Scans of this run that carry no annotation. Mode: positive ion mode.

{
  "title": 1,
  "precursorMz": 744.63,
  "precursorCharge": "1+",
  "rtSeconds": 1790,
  "data": {"399.1689": 0.193,"482.1589": 0.280,"486.0667": 0.243,"590.5278": 0.182,"631.2710": 0.191,"658.0375": 0.247,"681.0869": 0.216,"687.1817": 0.198,"690.9709": 0.305,"699.0946": 0.210,"700.3096": 0.196,"715.2022": 0.180,"726.4744": 1.000,"727.1515": 0.755}
}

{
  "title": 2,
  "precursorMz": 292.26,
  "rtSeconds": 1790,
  "data": {"192.2213": 0.031,"219.0801": 1.000,"232.9889": 0.052,"246.2139": 0.071,"247.0698": 0.063,"248.2220": 0.051,"249.0390": 0.056,"250.1723": 0.052,"251.1465": 0.047,"260.0813": 0.034,"264.1440": 0.062,"265.1477": 0.039,"274.0799": 0.303,"275.1584": 0.107}
}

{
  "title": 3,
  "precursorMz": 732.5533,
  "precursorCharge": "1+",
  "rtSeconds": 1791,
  "data": {"255.2699": 0.229,"352.3102": 0.252,"418.2137": 0.253,"445.2414": 0.277,"570.3870": 0.299,"572.1816": 0.240,"596.3828": 0.223,"619.1147": 0.216,"628.2556": 0.460,"664.6519": 0.236,"686.1569": 0.292,"704.4313": 0.261,"713.9836": 0.291,"714.6241": 1.000}
}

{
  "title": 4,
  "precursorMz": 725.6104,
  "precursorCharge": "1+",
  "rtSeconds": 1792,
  "data": {"217.0923": 0.077,"361.2664": 0.076,"407.3418": 0.072,"431.1192": 1.000,"445.2113": 0.156,"448.9506": 0.079,"473.2108": 0.098,"603.8178": 0.076,"663.4769": 0.096,"666.2206": 0.083,"667.5259": 0.102,"681.3750": 0.121,"688.8845": 0.096,"707.1599": 0.272}
}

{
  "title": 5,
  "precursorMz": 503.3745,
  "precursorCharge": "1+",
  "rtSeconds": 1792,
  "data": {"193.0449": 0.267,"206.9346": 0.150,"388.9656": 0.147,"415.4871": 0.123,"443.1796": 0.115,"445.0840": 0.174,"459.2819": 0.345,"461.3141": 0.202,"467.0721": 0.144,"472.2041": 0.155,"475.0892": 0.188,"485.1335": 1.000,"486.1133": 0.316,"487.1762": 0.797}
}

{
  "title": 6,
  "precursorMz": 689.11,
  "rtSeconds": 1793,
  "data": {"201.0668": 0.207,"313.2798": 0.202,"329.1121": 0.261,"431.3087": 0.175,"487.4553": 0.189,"493.7454": 0.199,"511.4922": 0.161,"575.6973": 0.155,"628.1407": 0.176,"643.0023": 0.296,"645.3196": 0.243,"653.2576": 0.248,"670.3784": 0.552,"671.2943": 1.000}
}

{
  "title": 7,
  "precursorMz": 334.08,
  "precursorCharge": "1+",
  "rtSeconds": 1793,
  "data": {"208.2061": 0.116,"260.2374": 0.114,"262.0934": 0.116,"272.0777": 0.261,"273.3110": 0.172,"276.1523": 0.128,"288.0815": 0.333,"289.2353": 0.216,"290.2830": 0.225,"292.1629": 0.141,"306.0996": 0.205,"315.2225": 0.496,"316.2238": 1.000,"317.1480": 0.371}
}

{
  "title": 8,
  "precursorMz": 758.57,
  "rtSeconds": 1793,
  "data": {"250.0731": 0.323,"372.2390": 0.245,"429.2916": 0.265,"507.2350": 0.271,"510.9839": 0.654,"564.3375": 0.599,"598.8881": 0.239,"629.1213": 0.669,"639.4111": 0.265,"697.8015": 0.256,"711.7704": 0.249,"712.2750": 0.280,"731.3884": 0.253,"740.5248": 1.000}
}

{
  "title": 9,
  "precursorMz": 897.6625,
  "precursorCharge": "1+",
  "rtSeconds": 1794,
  "data": {"524.9029": 0.257,"561.9813": 0.252,"580.2235": 0.246,"589.4211": 0.293,"603.2868": 0.222,"695.7458": 0.225,"762.0975": 0.259,"780.6526": 0.386,"839.9263": 0.284,"851.7250": 0.313,"853.3113": 0.227,"854.5331": 0.394,"880.5215": 0.518,"897.6700": 1.000}
}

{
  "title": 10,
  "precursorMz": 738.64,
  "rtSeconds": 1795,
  "data": {"316.1430": 0.303,"372.2533": 0.302,"376.4021": 0.273,"399.0395": 0.327,"425.3137": 0.411,"534.2445": 0.307,"653.3917": 0.349,"671.1644": 0.393,"678.4725": 0.334,"681.4556": 0.379,"690.6236": 0.319,"695.1418": 0.444,"695.7795": 0.306,"720.2581": 1.000}
}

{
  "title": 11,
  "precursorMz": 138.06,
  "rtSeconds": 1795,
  "data": {"70.0275": 0.037,"81.8754": 0.040,"84.9230": 0.117,"93.9107": 0.451,"94.9678": 0.114,"96.0493": 0.870,"108.8574": 0.167,"109.9515": 1.000,"110.9343": 0.448,"119.9609": 0.213}
}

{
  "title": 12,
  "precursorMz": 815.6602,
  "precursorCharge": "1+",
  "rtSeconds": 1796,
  "data": {"415.1281": 0.179,"419.2322": 0.115,"443.0845": 0.170,"457.1227": 0.130,"463.2847": 0.228,"465.1197": 0.204,"599.3528": 0.160,"645.3403": 0.199,"724.8615": 0.131,"725.3670": 0.446,"757.4022": 1.000,"768.7194": 0.157,"773.3919": 0.378,"775.7210": 0.190}
}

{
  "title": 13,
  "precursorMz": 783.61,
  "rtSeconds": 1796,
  "data": {"389.4452": 0.357,"463.4804": 0.452,"466.1874": 0.360,"561.3405": 0.260,"574.7994": 0.331,"630.5709": 0.291,"637.6989": 0.254,"655.1516": 0.366,"656.6731": 0.562,"709.4786": 0.373,"711.7845": 0.307,"739.1592": 0.766,"751.5517": 0.247,"765.2250": 1.000}
}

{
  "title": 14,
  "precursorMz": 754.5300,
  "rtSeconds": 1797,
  "data": {"354.3831": 0.042,"382.8454": 0.072,"408.3008": 0.044,"440.3451": 0.044,"571.3659": 0.326,"632.9682": 0.068,"669.2253": 0.055,"672.5294": 0.041,"695.3989": 1.000,"710.5541": 0.095,"719.2784": 0.102,"722.1731": 0.044,"736.5270": 0.164,"737.1567": 0.060}
}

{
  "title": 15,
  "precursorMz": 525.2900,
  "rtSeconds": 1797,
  "data": {"356.2900": 0.381,"370.8413": 0.285,"393.2134": 0.319,"456.9510": 0.254,"463.2386": 0.252,"466.5187": 0.271,"479.2369": 0.301,"481.2829": 0.641,"482.3402": 1.000,"489.2476": 0.285,"506.2411": 0.352,"507.2938": 0.817,"508.2415": 0.918,"516.2192": 0.274}
}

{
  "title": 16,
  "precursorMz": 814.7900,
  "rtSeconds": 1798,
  "data": {"326.2632": 0.341,"343.2198": 0.457,"386.1089": 0.414,"414.1569": 0.488,"465.2317": 0.528,"539.3086": 0.557,"638.3924": 0.457,"643.3152": 0.380,"734.1049": 0.471,"751.1126": 0.624,"754.3127": 0.477,"770.6936": 0.924,"796.1849": 1.000,"811.3982": 0.324}
}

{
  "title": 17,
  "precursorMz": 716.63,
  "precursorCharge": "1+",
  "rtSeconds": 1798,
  "data": {"326.3524": 0.455,"471.3982": 0.269,"475.8513": 0.404,"542.5523": 0.243,"569.4016": 0.431,"595.3227": 0.395,"634.3713": 0.358,"648.6226": 0.371,"658.5523": 0.655,"670.4414": 0.537,"672.3883": 0.385,"684.5228": 0.512,"698.5770": 1.000,"699.4218": 0.489}
}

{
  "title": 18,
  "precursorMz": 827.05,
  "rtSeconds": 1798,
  "data": {"475.0312": 0.566,"517.2009": 0.539,"522.3122": 0.611,"532.2892": 0.879,"555.2811": 0.605,"562.8043": 1.000,"577.3857": 0.744,"579.6028": 0.558,"753.6232": 0.752,"759.3628": 0.686,"782.5319": 0.694,"797.6426": 0.722,"808.0090": 0.692,"809.0829": 0.792}
}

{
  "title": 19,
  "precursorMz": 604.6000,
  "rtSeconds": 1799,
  "data": {"322.6619": 0.182,"488.5006": 0.150,"500.0825": 0.151,"520.2992": 0.176,"536.0607": 0.219,"543.1017": 0.308,"544.3041": 0.284,"560.4326": 0.165,"568.3585": 0.199,"576.1082": 0.304,"577.2559": 0.186,"586.0421": 1.000,"586.9931": 0.542,"587.5027": 0.440}
}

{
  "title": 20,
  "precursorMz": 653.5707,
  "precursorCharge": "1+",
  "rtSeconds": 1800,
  "data": {"438.3956": 0.047,"493.3421": 0.060,"537.2201": 0.052,"579.1686": 0.052,"580.1001": 0.068,"609.0679": 0.058,"609.6236": 0.051,"612.4564": 0.049,"617.0289": 0.050,"623.3192": 0.044,"635.3408": 0.061,"635.9025": 0.045,"636.4041": 0.137,"653.5784": 1.000}
}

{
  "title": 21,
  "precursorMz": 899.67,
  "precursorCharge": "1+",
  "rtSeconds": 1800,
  "data": {"453.2771": 0.463,"484.7711": 0.328,"520.3012": 0.323,"564.0466": 0.332,"600.5737": 0.313,"684.1672": 0.320,"789.6183": 0.434,"803.1186": 0.809,"814.4372": 0.616,"853.1829": 1.000,"855.0986": 0.938,"863.2708": 0.682,"867.4706": 0.350,"880.9511": 0.357}
}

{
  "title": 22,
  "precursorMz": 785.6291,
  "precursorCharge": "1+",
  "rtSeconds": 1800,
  "data": {"394.1422": 0.313,"488.9035": 0.327,"567.4395": 0.388,"627.4397": 0.211,"636.3295": 0.224,"643.3632": 0.224,"683.2909": 0.866,"724.2882": 0.221,"725.6088": 0.210,"727.5133": 0.593,"728.1505": 0.339,"743.4734": 1.000,"767.0076": 0.206,"767.6014": 0.398}
}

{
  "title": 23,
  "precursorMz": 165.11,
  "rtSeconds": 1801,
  "data": {"58.9246": 0.052,"83.0358": 0.186,"95.9885": 0.030,"107.0420": 0.034,"109.0391": 0.033,"122.0870": 0.083,"123.0055": 0.252,"123.9703": 1.000,"137.0235": 0.168,"138.0627": 0.054,"148.0439": 0.746}
}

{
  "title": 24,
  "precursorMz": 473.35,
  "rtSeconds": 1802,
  "data": {"371.2913": 0.054,"400.2588": 0.061,"412.1134": 0.052,"413.3073": 1.000,"427.1060": 0.061,"428.1281": 0.065,"429.0670": 0.247,"430.0988": 0.098,"431.0869": 0.942,"440.9619": 0.073,"442.2398": 0.052,"454.1847": 0.152,"455.1371": 0.357,"456.1277": 0.271}
}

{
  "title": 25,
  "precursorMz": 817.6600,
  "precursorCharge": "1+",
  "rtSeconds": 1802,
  "data": {"345.0674": 0.246,"471.2346": 0.402,"485.3306": 0.256,"504.3200": 0.354,"563.3094": 0.306,"759.0734": 1.000,"759.7343": 0.345,"771.0771": 0.382,"771.5784": 0.328,"774.0159": 0.689,"775.7423": 0.341,"781.1819": 0.257,"799.1139": 0.420,"799.6244": 0.450}
}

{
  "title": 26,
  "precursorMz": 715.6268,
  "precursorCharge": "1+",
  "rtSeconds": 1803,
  "data": {"309.3591": 0.430,"342.3344": 0.362,"436.1944": 0.305,"554.0672": 0.460,"563.3386": 0.276,"639.7444": 0.284,"652.2237": 0.300,"655.2188": 0.298,"669.4499": 0.302,"671.2537": 0.349,"672.2399": 0.378,"676.7854": 0.500,"697.1584": 1.000,"697.8928": 0.587}
}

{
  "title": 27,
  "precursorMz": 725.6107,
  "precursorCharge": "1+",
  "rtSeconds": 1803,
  "data": {"431.0021": 0.890,"432.0631": 1.000,"448.2769": 0.166,"473.2825": 0.158,"629.6559": 0.153,"646.9694": 0.128,"659.1357": 0.120,"666.8141": 0.123,"680.1565": 0.198,"682.7067": 0.168,"684.1981": 0.375,"699.2441": 0.150,"708.1034": 0.902,"709.1589": 0.166}
}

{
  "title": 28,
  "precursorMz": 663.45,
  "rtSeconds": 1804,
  "data": {"495.0781": 0.044,"550.8237": 0.069,"551.3345": 0.418,"585.0096": 0.032,"607.2388": 1.000,"607.7957": 0.039,"635.1756": 0.035,"645.3171": 0.104,"654.3599": 0.036}
}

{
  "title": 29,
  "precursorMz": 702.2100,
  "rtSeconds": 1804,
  "data": {"267.0319": 0.684,"340.9639": 0.291,"346.1841": 0.322,"355.0876": 0.660,"376.3341": 0.560,"429.1471": 1.000,"444.9500": 0.739,"449.4126": 0.313,"484.9054": 0.445,"627.5385": 0.414,"656.3464": 0.324,"666.1648": 0.439,"683.9212": 0.543,"684.8024": 0.885}
}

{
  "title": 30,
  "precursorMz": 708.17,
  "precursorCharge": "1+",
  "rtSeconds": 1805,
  "data": {"342.0510": 0.047,"476.2888": 0.083,"507.2166": 0.076,"550.4016": 0.052,"607.2828": 0.170,"608.5156": 0.064,"618.6211": 0.079,"636.7592": 0.049,"661.9106": 0.119,"663.3045": 1.000,"664.4187": 0.065,"677.5558": 0.065,"689.5367": 0.129,"690.2258": 0.194}
}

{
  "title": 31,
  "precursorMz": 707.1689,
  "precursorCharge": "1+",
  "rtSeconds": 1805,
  "data": {"272.2771": 0.544,"325.9859": 0.461,"419.0704": 0.318,"589.1674": 0.444,"609.7836": 0.368,"621.6588": 0.369,"638.9791": 0.418,"645.2250": 0.417,"661.4915": 0.419,"662.9808": 0.541,"663.5696": 0.952,"688.2745": 1.000,"689.1982": 0.717,"690.3390": 0.348}
}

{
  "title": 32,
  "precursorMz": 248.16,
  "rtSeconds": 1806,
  "data": {"163.0965": 0.101,"188.0004": 0.160,"190.2139": 0.086,"202.1747": 0.142,"203.1973": 0.113,"204.1141": 0.219,"205.0892": 0.173,"206.1473": 0.295,"207.1448": 0.123,"218.2331": 0.145,"220.2080": 0.274,"230.1356": 1.000,"231.1183": 0.355,"233.2028": 0.102}
}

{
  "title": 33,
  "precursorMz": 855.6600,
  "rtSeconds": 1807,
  "data": {"281.1174": 0.317,"438.3192": 1.000,"442.3246": 0.325,"446.3808": 0.279,"473.9862": 0.380,"518.0029": 0.355,"539.0547": 0.260,"562.2108": 0.355,"611.9608": 0.333,"712.2618": 0.345,"765.4026": 0.296,"811.0123": 0.424,"836.8129": 0.532,"838.2795": 0.286}
}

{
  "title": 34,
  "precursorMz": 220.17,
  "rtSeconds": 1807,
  "data": {"148.1395": 0.131,"161.0179": 0.143,"162.0183": 0.145,"164.0535": 0.183,"174.0356": 0.243,"176.0415": 0.311,"177.0520": 0.212,"178.0144": 0.373,"179.0179": 0.175,"191.9669": 0.211,"202.0229": 0.990,"203.0594": 1.000,"204.1061": 0.643,"205.1213": 0.223}
}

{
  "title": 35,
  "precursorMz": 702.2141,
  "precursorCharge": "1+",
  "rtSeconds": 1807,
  "data": {"356.2041": 0.468,"429.2745": 0.355,"430.1432": 0.366,"445.0270": 0.632,"455.2886": 0.518,"519.5527": 0.410,"553.3908": 0.381,"566.9448": 0.539,"575.4243": 0.343,"580.5944": 0.381,"622.8267": 0.369,"668.3005": 0.313,"684.4824": 0.359,"685.1984": 1.000}
}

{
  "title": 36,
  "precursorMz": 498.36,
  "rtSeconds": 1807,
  "data": {"328.1897": 0.087,"389.4079": 0.070,"396.3518": 0.067,"429.2221": 0.084,"438.3826": 1.000,"440.0397": 0.082,"453.4065": 0.137,"454.0971": 0.147,"455.2208": 0.113,"463.1290": 0.093,"469.8557": 0.083,"470.4586": 0.080,"480.2223": 0.685,"481.2013": 0.284}
}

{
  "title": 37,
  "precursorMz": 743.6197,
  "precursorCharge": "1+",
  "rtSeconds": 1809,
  "data": {"280.3000": 0.367,"309.1980": 0.247,"349.1841": 0.265,"359.0566": 0.320,"475.2672": 0.218,"533.5345": 0.241,"540.3594": 0.228,"569.0897": 0.315,"642.2916": 0.271,"699.3532": 0.234,"724.4116": 0.438,"725.3511": 1.000,"727.1165": 0.316,"727.8542": 0.425}
}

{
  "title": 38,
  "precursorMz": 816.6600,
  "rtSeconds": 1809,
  "data": {"322.1886": 0.184,"389.0595": 0.114,"474.3158": 0.123,"538.7623": 0.144,"655.9873": 0.229,"658.3774": 0.204,"685.4793": 0.108,"688.1915": 0.119,"745.2756": 0.189,"758.3093": 1.000,"770.6636": 0.150,"774.4232": 0.364,"798.4567": 0.166,"799.8513": 0.295}
}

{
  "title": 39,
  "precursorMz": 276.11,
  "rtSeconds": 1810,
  "data": {"202.1417": 0.099,"206.0615": 0.097,"216.2247": 0.279,"216.8563": 0.112,"220.1037": 0.099,"230.1747": 0.261,"231.0858": 0.171,"232.1561": 0.165,"233.1809": 0.118,"234.1193": 0.122,"247.1941": 0.110,"248.0868": 0.197,"258.0415": 1.000,"259.0075": 0.245}
}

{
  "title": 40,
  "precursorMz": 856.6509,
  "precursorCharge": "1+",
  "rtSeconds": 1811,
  "data": {"325.2931": 0.363,"435.3777": 0.645,"436.0645": 0.438,"447.2182": 0.328,"481.3331": 0.339,"516.9611": 0.402,"541.4794": 0.346,"592.5745": 0.321,"694.1625": 0.351,"710.0093": 0.328,"719.9672": 0.434,"809.7504": 1.000,"812.0971": 0.618,"828.0322": 0.388}
}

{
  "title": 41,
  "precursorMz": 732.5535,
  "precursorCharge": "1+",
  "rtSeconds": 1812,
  "data": {"301.1753": 0.279,"414.2356": 0.390,"424.8307": 0.435,"472.3109": 0.324,"478.1555": 0.615,"508.5915": 0.541,"516.5059": 0.356,"520.4797": 0.332,"616.3168": 0.355,"620.4472": 0.331,"660.5017": 0.395,"688.7930": 0.628,"691.2843": 0.371,"714.3598": 1.000}
}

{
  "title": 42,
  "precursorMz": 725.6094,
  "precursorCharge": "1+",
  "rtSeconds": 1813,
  "data": {"393.1200": 0.076,"397.0646": 0.067,"431.1080": 1.000,"445.5336": 0.137,"446.9484": 0.071,"449.0788": 0.211,"460.8434": 0.077,"461.3434": 0.058,"473.1292": 0.086,"663.4919": 0.084,"681.4377": 0.129,"683.9308": 0.158,"707.2241": 0.096,"708.7704": 0.093}
}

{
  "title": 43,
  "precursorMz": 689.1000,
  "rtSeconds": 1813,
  "data": {"227.8846": 0.287,"303.9890": 0.297,"336.9082": 0.221,"365.2557": 0.264,"442.2861": 0.221,"503.2623": 0.190,"603.1623": 0.279,"621.1763": 0.190,"642.7490": 0.374,"645.4452": 0.403,"652.4280": 0.197,"660.2487": 0.391,"670.2392": 0.445,"671.4035": 1.000}
}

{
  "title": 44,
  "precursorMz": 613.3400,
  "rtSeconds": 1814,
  "data": {"328.1158": 0.032,"347.4106": 0.029,"415.3221": 0.036,"473.4538": 0.035,"541.3488": 0.032,"545.1852": 0.039,"567.3627": 0.029,"569.3698": 0.123,"577.1914": 0.036,"586.4963": 0.045,"594.5424": 0.107,"595.2800": 0.124,"596.2264": 0.060,"613.3354": 1.000}
}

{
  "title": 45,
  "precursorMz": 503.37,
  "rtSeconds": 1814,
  "data": {"193.0429": 0.292,"207.0498": 0.115,"343.1979": 0.087,"445.3060": 0.164,"457.3310": 0.109,"458.2525": 0.091,"459.2035": 0.141,"461.2240": 0.125,"471.9078": 0.083,"475.3459": 0.077,"476.2455": 0.129,"485.0918": 0.696,"486.1832": 0.284,"487.2642": 1.000}
}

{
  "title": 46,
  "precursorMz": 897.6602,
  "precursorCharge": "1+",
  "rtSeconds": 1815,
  "data": {"386.1217": 0.667,"387.0827": 0.485,"402.1622": 0.539,"468.0865": 0.491,"546.5298": 1.000,"588.1659": 0.467,"656.6236": 0.539,"749.4935": 0.891,"807.8151": 0.569,"830.4063": 0.628,"842.0543": 0.629,"842.7411": 0.540,"854.2798": 0.930,"870.0535": 0.620}
}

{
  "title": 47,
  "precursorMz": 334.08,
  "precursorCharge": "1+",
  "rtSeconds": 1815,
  "data": {"272.0625": 0.179,"274.1212": 0.227,"275.1835": 0.145,"276.1042": 0.114,"287.1730": 0.171,"288.1222": 0.229,"290.1963": 0.316,"290.9819": 0.109,"297.9692": 0.119,"304.1056": 0.118,"306.1103": 0.386,"315.1832": 0.386,"316.1502": 1.000,"317.1908": 0.252}
}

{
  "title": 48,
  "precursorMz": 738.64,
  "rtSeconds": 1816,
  "data": {"243.1220": 0.112,"397.0220": 0.135,"398.9180": 0.156,"413.3738": 0.251,"484.2466": 0.112,"562.9727": 0.111,"676.0393": 0.203,"678.3358": 0.231,"679.5781": 0.265,"692.0154": 0.126,"694.4124": 0.122,"702.2873": 0.126,"720.4099": 1.000,"721.4575": 0.345}
}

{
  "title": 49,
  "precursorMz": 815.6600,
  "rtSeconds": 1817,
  "data": {"323.8846": 0.080,"471.4801": 0.073,"530.4054": 0.078,"617.2897": 0.078,"667.3241": 0.102,"687.3099": 0.076,"689.5781": 0.101,"725.6543": 0.230,"757.5065": 1.000,"773.0366": 0.234,"773.6257": 0.188,"775.0289": 0.145,"797.5758": 0.468,"798.7935": 0.205}
}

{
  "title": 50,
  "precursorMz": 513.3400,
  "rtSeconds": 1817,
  "data": {"253.2349": 0.096,"275.0541": 0.094,"444.2251": 0.087,"450.9992": 0.129,"452.0476": 0.090,"453.0247": 0.175,"454.1309": 0.115,"469.0453": 0.284,"470.1043": 0.134,"472.2104": 0.095,"484.2675": 0.092,"485.0294": 0.152,"495.2427": 1.000,"496.2017": 0.433}
}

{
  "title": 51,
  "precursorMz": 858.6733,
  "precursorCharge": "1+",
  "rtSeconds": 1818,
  "data": {"376.3666": 0.213,"456.8712": 0.458,"478.2476": 0.283,"488.1454": 0.259,"494.0518": 0.216,"554.0309": 0.174,"558.1955": 0.167,"616.3908": 0.179,"725.6889": 0.381,"726.4460": 0.294,"747.2316": 0.258,"790.4622": 0.651,"812.3550": 0.243,"816.5908": 1.000}
}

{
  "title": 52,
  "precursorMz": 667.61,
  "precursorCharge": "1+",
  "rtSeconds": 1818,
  "data": {"347.2565": 0.342,"442.0460": 0.367,"460.0464": 0.328,"492.2170": 0.307,"499.0442": 0.389,"508.3819": 0.468,"530.6821": 0.308,"608.7288": 0.578,"610.3726": 0.304,"621.0059": 0.793,"631.1240": 0.283,"639.3228": 0.407,"649.3557": 0.893,"650.3271": 1.000}
}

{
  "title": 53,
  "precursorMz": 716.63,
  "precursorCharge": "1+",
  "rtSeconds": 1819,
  "data": {"349.8033": 0.262,"386.1517": 0.273,"392.2208": 0.323,"414.4604": 0.272,"425.2192": 0.446,"517.2360": 0.287,"535.7086": 0.274,"540.1243": 0.352,"543.4769": 0.278,"616.3146": 0.308,"658.2558": 0.301,"670.0817": 0.350,"673.1456": 1.000,"699.2884": 0.382}
}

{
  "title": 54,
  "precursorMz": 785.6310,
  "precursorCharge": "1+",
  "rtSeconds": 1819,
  "data": {"326.9236": 0.155,"376.1346": 0.179,"403.2336": 0.158,"460.1656": 0.161,"620.3436": 0.220,"663.5976": 0.211,"684.2508": 1.000,"691.5157": 0.162,"726.6432": 0.354,"739.6644": 0.188,"742.7132": 0.159,"744.2364": 0.348,"750.2502": 0.155,"768.4304": 0.308}
}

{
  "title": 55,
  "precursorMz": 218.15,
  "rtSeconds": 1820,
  "data": {"136.0880": 0.123,"148.1110": 0.179,"158.9111": 0.095,"160.1062": 0.160,"162.1087": 0.222,"173.9690": 0.157,"175.0536": 0.318,"175.9743": 0.480,"177.0330": 0.391,"188.0667": 0.093,"190.0843": 0.440,"199.9726": 1.000,"201.0592": 0.453,"203.2585": 0.182}
}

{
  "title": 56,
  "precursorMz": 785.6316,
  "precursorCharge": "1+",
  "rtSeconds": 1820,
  "data": {"357.0398": 0.240,"449.0044": 0.150,"450.3430": 0.157,"482.5737": 0.158,"489.4032": 0.722,"573.1336": 0.179,"683.1752": 1.000,"684.0421": 0.201,"690.4900": 0.138,"701.2818": 0.193,"714.8429": 0.142,"725.5962": 0.311,"743.5667": 0.324,"767.1640": 0.365}
}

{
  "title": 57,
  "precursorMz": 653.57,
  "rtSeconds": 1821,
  "data": {"383.3022": 0.463,"440.4398": 0.171,"447.7421": 0.174,"478.9248": 0.229,"480.3929": 0.274,"483.1598": 0.205,"493.3861": 0.351,"512.2921": 0.208,"549.1196": 0.215,"550.4175": 0.166,"585.1909": 0.184,"610.3950": 0.333,"635.3448": 1.000,"636.1475": 0.372}
}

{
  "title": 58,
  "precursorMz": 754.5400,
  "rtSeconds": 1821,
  "data": {"346.3855": 0.055,"458.2336": 0.044,"465.1638": 0.053,"497.9457": 0.045,"564.1989": 0.071,"571.4789": 0.114,"686.0402": 0.035,"692.0826": 0.062,"695.4258": 1.000,"708.8223": 0.061,"710.2269": 0.057,"719.3839": 0.046,"736.6907": 0.100,"737.2341": 0.098}
}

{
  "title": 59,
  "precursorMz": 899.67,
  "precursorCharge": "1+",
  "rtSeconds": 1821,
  "data": {"460.9662": 0.364,"465.7513": 0.503,"479.5149": 0.405,"501.3141": 0.530,"570.6323": 0.520,"643.1528": 0.442,"696.2391": 0.473,"739.2477": 0.596,"774.3518": 0.356,"799.3361": 0.335,"809.2254": 0.384,"838.5324": 1.000,"840.6401": 0.339,"881.4561": 0.598}
}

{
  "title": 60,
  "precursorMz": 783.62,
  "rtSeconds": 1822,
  "data": {"388.1461": 0.474,"407.0092": 0.378,"438.6544": 0.662,"447.9702": 0.387,"484.3057": 0.493,"554.5237": 0.683,"621.2249": 0.559,"660.2716": 0.615,"667.9771": 0.433,"714.9432": 0.536,"723.2485": 0.504,"739.3463": 0.723,"765.2079": 1.000,"765.7616": 0.413}
}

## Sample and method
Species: Spheciospongia vesparium
Acquired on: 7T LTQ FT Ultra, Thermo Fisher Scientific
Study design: Dissolved organic matter in reef seawater was profiled to test how sponge metabolism changes its composition. Seawater entering (inhalant) and exiting (exhalent) two Caribbean sponge species was compared with off reef seawater.
Run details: method: reverse phase LC, positive ESI, FT-ICR; setting: near-shore hard bottom reef; material: seawater dissolved organic matter extract; treatment: inhalant reef water
Study: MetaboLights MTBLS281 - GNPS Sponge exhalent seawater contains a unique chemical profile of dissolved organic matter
